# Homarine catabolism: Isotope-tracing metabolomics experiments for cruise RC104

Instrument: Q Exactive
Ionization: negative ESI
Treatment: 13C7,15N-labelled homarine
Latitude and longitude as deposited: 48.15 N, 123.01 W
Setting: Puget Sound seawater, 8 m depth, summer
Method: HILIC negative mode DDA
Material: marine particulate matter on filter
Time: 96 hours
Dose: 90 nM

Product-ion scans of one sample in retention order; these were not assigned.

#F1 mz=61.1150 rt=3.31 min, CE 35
strong (>30%): 60.9918

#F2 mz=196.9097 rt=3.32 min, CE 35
strong (>30%): 126.9039
medium (5-30%): 196.9100

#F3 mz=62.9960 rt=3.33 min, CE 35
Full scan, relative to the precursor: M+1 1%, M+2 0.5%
strong (>30%): 62.9961

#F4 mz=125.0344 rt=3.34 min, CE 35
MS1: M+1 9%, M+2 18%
strong (>30%): 96.9588 125.0345
medium (5-30%): 69.0333 81.0333
weak (<5%): 65.9972 72.0185 97.0281 123.1275

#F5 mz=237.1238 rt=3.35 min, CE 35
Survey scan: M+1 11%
strong (>30%): 237.1240
medium (5-30%): 193.1339
weak (<5%): 86.8885 150.1274 183.7859 215.0769 217.8987

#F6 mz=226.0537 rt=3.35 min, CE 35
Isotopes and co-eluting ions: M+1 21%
strong (>30%): 57.0333 156.0115 226.0537
medium (5-30%): 92.0493 141.0005
weak (<5%): 61.9872 63.9612 78.9130 91.9949

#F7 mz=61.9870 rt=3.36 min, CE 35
strong (>30%): 61.9871 61.9952
weak (<5%): 60.9919

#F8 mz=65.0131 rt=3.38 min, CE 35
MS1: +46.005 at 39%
strong (>30%): 65.0133
weak (<5%): 57.0883

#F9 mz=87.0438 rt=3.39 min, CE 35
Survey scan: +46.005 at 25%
strong (>30%): 87.0439
weak (<5%): 54.6980 56.6562 57.7896 66.4179 66.4543 67.8552 69.2328 71.1657 72.1530 77.1473 81.1863 81.2795

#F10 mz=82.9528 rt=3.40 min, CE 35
strong (>30%): 82.9529
medium (5-30%): 66.9580

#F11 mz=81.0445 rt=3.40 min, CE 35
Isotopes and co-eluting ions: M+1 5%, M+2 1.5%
strong (>30%): 81.0445
medium (5-30%): 65.0132
weak (<5%): 64.0180

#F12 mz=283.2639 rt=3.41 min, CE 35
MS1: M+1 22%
strong (>30%): 283.2639

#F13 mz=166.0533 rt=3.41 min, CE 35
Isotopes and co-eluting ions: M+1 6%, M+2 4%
strong (>30%): 79.9561 166.0534
weak (<5%): 80.9639

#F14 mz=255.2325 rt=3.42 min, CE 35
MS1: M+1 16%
strong (>30%): 255.2327

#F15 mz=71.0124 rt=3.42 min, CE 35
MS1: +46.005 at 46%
strong (>30%): 71.0126
medium (5-30%): 56.5404 62.1064 69.2249 69.3103

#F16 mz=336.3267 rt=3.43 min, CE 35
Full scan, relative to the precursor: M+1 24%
strong (>30%): 336.3271
weak (<5%): 52.0387 58.0286 69.0927 75.9819 81.0177 88.9521 102.9140 172.9146 186.1166 226.9173 245.0281

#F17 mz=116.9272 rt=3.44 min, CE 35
strong (>30%): 116.9273
medium (5-30%): 99.9245
weak (<5%): 59.0126 73.0282 90.0084

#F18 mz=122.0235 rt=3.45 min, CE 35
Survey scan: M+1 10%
strong (>30%): 122.0235
medium (5-30%): 87.0789 94.0287 95.0237

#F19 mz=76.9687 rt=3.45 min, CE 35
strong (>30%): 76.9688
weak (<5%): 59.9660 59.9840

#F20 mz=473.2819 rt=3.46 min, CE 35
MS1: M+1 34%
strong (>30%): 473.2824
medium (5-30%): 205.1590
weak (<5%): 66.9449 120.8592 147.1899 198.8902 207.9481 222.8454 457.2522

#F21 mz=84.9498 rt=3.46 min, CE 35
strong (>30%): 84.9499
weak (<5%): 68.9550

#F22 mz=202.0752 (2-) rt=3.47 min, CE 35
strong (>30%): 79.9561 96.9588 202.0752
medium (5-30%): 88.0390 95.9509
weak (<5%): 63.9510 67.4955 67.5268 70.5363 73.0282 81.9518 82.8437 83.0127 93.6933 98.4617 101.0231 116.9273 130.0860 158.0483 158.1370 271.1011 324.1055

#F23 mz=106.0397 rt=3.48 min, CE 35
strong (>30%): 106.0399
medium (5-30%): 64.0180 65.0133
weak (<5%): 59.9953

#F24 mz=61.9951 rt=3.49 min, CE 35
strong (>30%): 61.9871 61.9952
weak (<5%): 60.9919

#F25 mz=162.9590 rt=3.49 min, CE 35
strong (>30%): 56.9945 122.9663 140.9770
medium (5-30%): 121.0508 162.9590
weak (<5%): 61.9872 66.0085 82.0399 83.8795 120.0555 126.1164 135.0440 136.0507

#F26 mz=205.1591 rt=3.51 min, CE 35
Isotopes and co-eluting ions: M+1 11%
strong (>30%): 205.1591
weak (<5%): 56.9945 59.9841 166.0534

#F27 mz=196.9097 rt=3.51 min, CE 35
strong (>30%): 126.9039
medium (5-30%): 196.9101
weak (<5%): 166.9955

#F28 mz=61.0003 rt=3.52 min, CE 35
strong (>30%): 60.9918

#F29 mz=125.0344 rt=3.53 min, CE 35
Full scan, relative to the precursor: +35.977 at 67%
strong (>30%): 96.9588 125.0344
medium (5-30%): 97.0282 110.9103

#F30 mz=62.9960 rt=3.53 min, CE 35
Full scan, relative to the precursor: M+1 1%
strong (>30%): 62.9961
weak (<5%): 60.9918

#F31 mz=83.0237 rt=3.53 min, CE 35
strong (>30%): 66.9580 83.0238

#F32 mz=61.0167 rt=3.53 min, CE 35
strong (>30%): 60.9918

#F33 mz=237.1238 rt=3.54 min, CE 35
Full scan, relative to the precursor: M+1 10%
strong (>30%): 237.1241
medium (5-30%): 193.1338
weak (<5%): 59.0811 79.9062 111.8683 126.0822 150.1280 179.1069 185.0109 217.8997 217.9122

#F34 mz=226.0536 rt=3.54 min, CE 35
strong (>30%): 57.0333 156.0115 226.0538
medium (5-30%): 61.9871 63.9611 92.0492 141.0005
weak (<5%): 55.9402 92.9992 98.0912 106.9943

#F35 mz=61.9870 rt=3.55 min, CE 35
strong (>30%): 61.9871 61.9952
weak (<5%): 60.9919

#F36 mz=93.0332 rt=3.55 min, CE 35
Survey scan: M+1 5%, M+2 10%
strong (>30%): 93.0333
weak (<5%): 65.0133 65.0384 65.9972 73.0103 74.9895

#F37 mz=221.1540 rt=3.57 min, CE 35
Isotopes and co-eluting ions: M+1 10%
strong (>30%): 221.1541
weak (<5%): 59.0126 71.0490 73.0394 78.9178 85.0395 121.0283 135.0193 143.0453 151.0755 153.9302 164.0837 177.0910 190.9654 207.1389

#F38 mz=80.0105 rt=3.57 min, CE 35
strong (>30%): 61.9693 72.4333 72.5320 73.8951 76.3238

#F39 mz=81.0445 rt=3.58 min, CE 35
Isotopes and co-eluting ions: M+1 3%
strong (>30%): 81.0445
medium (5-30%): 65.0133
weak (<5%): 64.0180 78.9578

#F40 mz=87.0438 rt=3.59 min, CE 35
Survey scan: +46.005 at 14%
strong (>30%): 87.0439
weak (<5%): 51.5456 59.7929 60.6978 69.4631 72.4608 72.5774 73.3577 75.6674 75.7578 77.2145 79.1960 80.5425

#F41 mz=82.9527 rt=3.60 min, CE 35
strong (>30%): 82.9529
medium (5-30%): 66.9580

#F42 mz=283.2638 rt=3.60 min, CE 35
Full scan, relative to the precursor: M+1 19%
strong (>30%): 283.2640

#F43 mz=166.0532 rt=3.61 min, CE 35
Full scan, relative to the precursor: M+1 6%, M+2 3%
strong (>30%): 79.9561 166.0534
weak (<5%): 80.9639

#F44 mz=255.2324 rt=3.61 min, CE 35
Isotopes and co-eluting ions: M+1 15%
strong (>30%): 255.2327

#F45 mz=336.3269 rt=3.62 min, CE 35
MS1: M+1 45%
strong (>30%): 336.3271
weak (<5%): 58.0285 162.0676 221.1887 285.2621 306.3490

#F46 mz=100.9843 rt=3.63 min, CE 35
strong (>30%): 56.9945 60.9919
medium (5-30%): 63.9000 74.9925 79.1046

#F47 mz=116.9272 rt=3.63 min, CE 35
strong (>30%): 116.9274
medium (5-30%): 99.9246
weak (<5%): 59.0126 71.0491 73.0281 90.0085

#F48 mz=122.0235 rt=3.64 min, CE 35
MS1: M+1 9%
strong (>30%): 122.0235
medium (5-30%): 68.0531 79.0332 94.0285 95.0664

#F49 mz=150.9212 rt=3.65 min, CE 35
strong (>30%): 80.9155
medium (5-30%): 150.9213
weak (<5%): 68.9969

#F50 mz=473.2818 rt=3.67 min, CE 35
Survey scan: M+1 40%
strong (>30%): 473.2823
medium (5-30%): 205.1590
weak (<5%): 58.9525 103.0966 167.0948 222.8532 305.0870 350.0066 384.7983 390.0016 433.4034 457.2505

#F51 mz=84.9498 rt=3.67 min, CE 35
strong (>30%): 84.9499
weak (<5%): 68.9550

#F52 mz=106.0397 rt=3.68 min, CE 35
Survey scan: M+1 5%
strong (>30%): 106.0398
medium (5-30%): 64.0180 65.0133
weak (<5%): 59.9953 79.0288

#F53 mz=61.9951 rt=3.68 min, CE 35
strong (>30%): 61.9871 61.9952
weak (<5%): 60.9919

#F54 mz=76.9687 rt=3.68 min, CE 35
strong (>30%): 76.9688
weak (<5%): 59.9661 59.9840

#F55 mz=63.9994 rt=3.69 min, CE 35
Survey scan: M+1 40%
strong (>30%): 63.9994
weak (<5%): 50.8541 60.9919

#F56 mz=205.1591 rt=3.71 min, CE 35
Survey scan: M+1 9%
strong (>30%): 205.1591
medium (5-30%): 56.9945
weak (<5%): 59.9840 72.9683 166.0533 189.1275

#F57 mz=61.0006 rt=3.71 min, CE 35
strong (>30%): 60.9918

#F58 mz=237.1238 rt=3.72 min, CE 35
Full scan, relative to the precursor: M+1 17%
strong (>30%): 237.1241
medium (5-30%): 193.1341
weak (<5%): 78.9175 80.9639 124.0755 150.1279 179.1066 206.8152 210.9247

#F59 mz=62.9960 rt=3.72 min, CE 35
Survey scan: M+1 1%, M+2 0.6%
strong (>30%): 62.9961

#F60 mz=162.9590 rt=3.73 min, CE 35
strong (>30%): 56.9945 122.9664
medium (5-30%): 121.0508 140.9770 162.9592
weak (<5%): 50.0634 61.8969 66.0083 80.0104 80.8977 82.0397 118.9914 120.0551 136.0503

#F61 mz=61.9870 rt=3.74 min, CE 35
strong (>30%): 61.9872 61.9952
weak (<5%): 60.9919

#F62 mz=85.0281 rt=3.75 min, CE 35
strong (>30%): 68.9550 85.0282

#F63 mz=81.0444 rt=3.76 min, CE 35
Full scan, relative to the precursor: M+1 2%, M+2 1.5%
strong (>30%): 81.0445
medium (5-30%): 65.0133
weak (<5%): 64.0180
